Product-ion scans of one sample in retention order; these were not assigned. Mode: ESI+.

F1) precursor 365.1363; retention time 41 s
{83.0545, 6} / {84.0438, 5} / {148.0341, 6}
{153.0825, 5} / {168.0904, 8} / {168.9614, 6}
{193.0568, 10} / {195.9550, 7} / {197.9470, 8}
{202.0159, 5} / {204.1435, 6} / {218.1410, 5}
{226.0404, 5} / {229.1264, 6} / {230.1353, 5}
{240.0897, 6} / {249.1605, 5} / {255.1224, 5}
{267.0278, 5} / {283.1266, 9} / {293.0534, 7}
{295.0587, 6} / {309.0440, 5} / {311.1624, 15}
{312.1654, 9} / {313.1400, 6} / {313.8895, 5}
{319.1276, 8} / {324.1453, 5} / {329.1654, 8}
{331.1407, 5} / {339.2253, 9} / {345.1502, 5}
{346.1577, 5} / {349.1896, 5} / {365.1400, 100}

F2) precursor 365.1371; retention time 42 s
{86.0949, 4} / {112.0752, 5} / {126.0901, 4}
{128.1081, 5} / {132.0997, 6} / {138.0585, 5}
{146.9180, 4} / {148.1535, 4} / {155.9747, 5}
{157.0201, 5} / {164.9789, 4} / {166.1221, 6}
{169.9236, 5} / {176.0727, 5} / {182.1211, 5}
{201.0757, 10} / {203.0211, 5} / {205.0018, 4}
{229.1178, 8} / {230.9786, 6} / {233.0782, 4}
{239.0523, 6} / {239.1080, 4} / {260.0674, 5}
{281.1519, 12} / {283.1265, 9} / {292.1324, 4}
{293.0529, 5} / {311.1626, 19} / {312.1616, 4}
{313.1450, 4} / {314.1307, 4} / {329.1696, 18}
{347.0762, 5} / {347.1800, 13} / {365.1372, 100}

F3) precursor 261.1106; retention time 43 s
{84.0429, 6} / {86.0957, 68} / {87.0304, 14}
{87.1020, 7} / {88.0364, 11} / {98.0614, 7}
{99.0438, 10} / {101.0570, 6} / {108.0775, 6}
{110.0938, 5} / {112.9894, 6} / {117.0639, 6}
{126.0341, 11} / {128.1081, 17} / {130.0550, 7}
{131.0575, 21} / {132.1008, 7} / {132.1606, 6}
{137.0990, 7} / {139.0719, 6} / {143.1248, 12}
{146.9682, 7} / {148.0526, 8} / {152.1077, 5}
{162.8533, 7} / {164.1078, 7} / {165.0920, 6}
{182.1223, 11} / {186.0622, 7} / {200.1291, 72}
{218.1419, 14} / {228.1213, 19} / {244.1077, 5}
{246.1352, 100} / {257.7899, 5} / {261.1141, 53}

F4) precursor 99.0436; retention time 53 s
{87.0051, 24} / {99.0436, 100}

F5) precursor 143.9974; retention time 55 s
{83.0514, 12} / {84.9596, 100} / {85.9605, 6}
{98.0591, 12} / {98.9715, 6} / {102.0899, 8}
{102.9690, 9} / {105.0341, 9} / {115.0751, 6}
{125.9886, 12} / {127.0402, 8} / {144.0013, 8}

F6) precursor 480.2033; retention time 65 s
{79.0549, 4} / {83.0480, 5} / {110.0599, 4}
{120.0800, 65} / {120.9885, 4} / {131.0505, 14}
{149.0585, 12} / {166.0874, 100} / {167.0875, 11}
{185.0169, 5} / {230.1503, 6} / {240.0738, 5}
{258.0343, 4} / {268.0783, 4} / {294.0567, 4}
{338.0538, 4} / {339.0141, 4} / {359.1346, 4}
{425.1633, 6} / {429.1388, 6}

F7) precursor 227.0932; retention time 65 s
{77.0396, 9} / {84.9594, 7} / {86.0950, 7}
{95.0830, 7} / {102.9684, 5} / {105.0320, 44}
{108.0818, 5} / {120.0786, 32} / {120.9942, 9}
{121.0825, 9} / {127.1077, 6} / {135.9715, 5}
{139.0099, 11} / {141.0929, 7} / {144.9593, 10}
{149.0602, 100} / {150.0649, 8} / {151.0403, 10}
{154.9423, 8} / {161.9800, 9} / {163.9616, 8}
{166.0877, 14} / {167.0738, 27} / {169.0845, 6}
{173.0831, 6} / {177.0596, 22} / {177.8545, 7}
{178.0540, 7} / {198.0145, 5} / {201.0085, 7}
{202.9693, 8} / {204.0134, 6} / {209.0801, 19}
{211.1451, 9} / {212.0754, 8}

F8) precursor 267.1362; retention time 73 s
{95.0833, 11} / {109.0273, 16} / {112.0514, 30}
{120.0791, 73} / {124.0530, 14} / {130.0493, 14}
{131.0043, 7} / {133.0827, 13} / {134.1059, 17}
{139.0226, 11} / {143.9917, 10} / {148.9891, 9}
{152.0569, 100} / {153.0598, 22} / {165.0225, 16}
{167.0840, 10} / {172.0801, 14} / {177.0065, 12}
{180.0099, 15} / {198.9796, 10} / {203.1368, 10}
{205.0823, 12} / {206.9555, 8} / {209.0376, 13}
{215.0217, 8} / {217.0464, 16} / {230.9543, 15}
{251.0463, 12}

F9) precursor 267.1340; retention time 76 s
{82.9786, 7} / {95.0884, 11} / {105.0350, 7}
{111.0465, 6} / {112.0532, 10} / {115.0064, 6}
{118.9230, 5} / {120.0795, 100} / {121.0841, 21}
{132.0667, 5} / {140.9969, 4} / {146.0656, 6}
{150.0932, 8} / {152.0529, 31} / {161.0871, 10}
{162.0927, 11} / {162.9736, 7} / {164.9998, 9}
{166.0885, 5} / {168.0665, 5} / {168.9670, 6}
{177.0052, 5} / {198.9421, 5} / {205.0237, 8}
{206.0867, 7} / {226.9669, 7} / {242.1541, 7}
{248.8882, 9} / {257.0477, 5} / {265.1486, 8}

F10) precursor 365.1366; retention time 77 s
{84.0803, 5} / {88.1159, 3} / {102.0538, 3}
{108.0451, 3} / {124.1141, 3} / {128.1056, 4}
{134.0976, 4} / {157.1357, 4} / {159.0709, 4}
{161.0674, 3} / {164.1108, 8} / {183.0088, 4}
{183.0542, 5} / {188.0906, 4} / {190.1100, 3}
{194.9736, 4} / {197.0858, 4} / {203.1404, 10}
{212.1233, 4} / {213.1415, 5} / {227.1051, 4}
{230.1380, 5} / {231.1416, 5} / {234.1101, 3}
{245.1712, 4} / {259.9883, 5} / {269.9748, 4}
{281.1517, 19} / {287.1055, 3} / {307.9091, 4}
{311.1579, 12} / {329.0724, 4} / {329.1725, 15}
{345.1669, 5} / {347.1831, 14} / {365.1375, 100}

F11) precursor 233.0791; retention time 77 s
{84.9599, 24} / {86.0977, 4} / {97.0274, 5}
{100.9684, 11} / {100.9904, 4} / {101.0590, 5}
{101.9956, 5} / {105.0369, 7} / {109.0497, 5}
{110.0585, 20} / {111.0522, 5} / {117.0755, 4}
{123.1190, 5} / {124.0281, 5} / {125.9880, 15}
{132.1036, 41} / {133.1055, 4} / {143.9975, 13}
{145.0168, 8} / {152.0719, 34} / {163.0250, 11}
{163.0815, 4} / {168.1401, 9} / {172.9886, 5}
{181.0410, 9} / {181.9846, 5} / {184.1994, 5}
{187.1434, 38} / {188.1396, 5} / {209.9516, 4}
{213.1283, 4} / {214.1253, 5} / {214.1472, 8}
{215.1257, 4} / {220.0785, 4} / {233.0787, 100}

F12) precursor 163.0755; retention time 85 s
{75.0427, 13} / {84.9602, 100} / {85.9625, 15}
{86.9648, 10} / {88.0227, 14} / {100.9666, 8}
{100.9927, 18} / {102.9695, 22} / {105.0318, 90}
{106.0359, 28} / {116.9730, 11} / {118.0627, 14}
{118.9406, 9} / {118.9675, 15} / {134.9472, 16}
{136.0373, 18} / {137.0096, 11} / {145.0171, 13}
{163.0789, 77}

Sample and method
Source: Homo sapiens
MS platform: maXis
Preparation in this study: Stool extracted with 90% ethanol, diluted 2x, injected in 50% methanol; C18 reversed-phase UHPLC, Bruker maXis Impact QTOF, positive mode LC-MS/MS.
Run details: treatment: antibiotic use: Never; material: stool; clinical group: rotavirus vaccine non-responder; extract: 90% ethanol; cesarean delivery: Yes
Data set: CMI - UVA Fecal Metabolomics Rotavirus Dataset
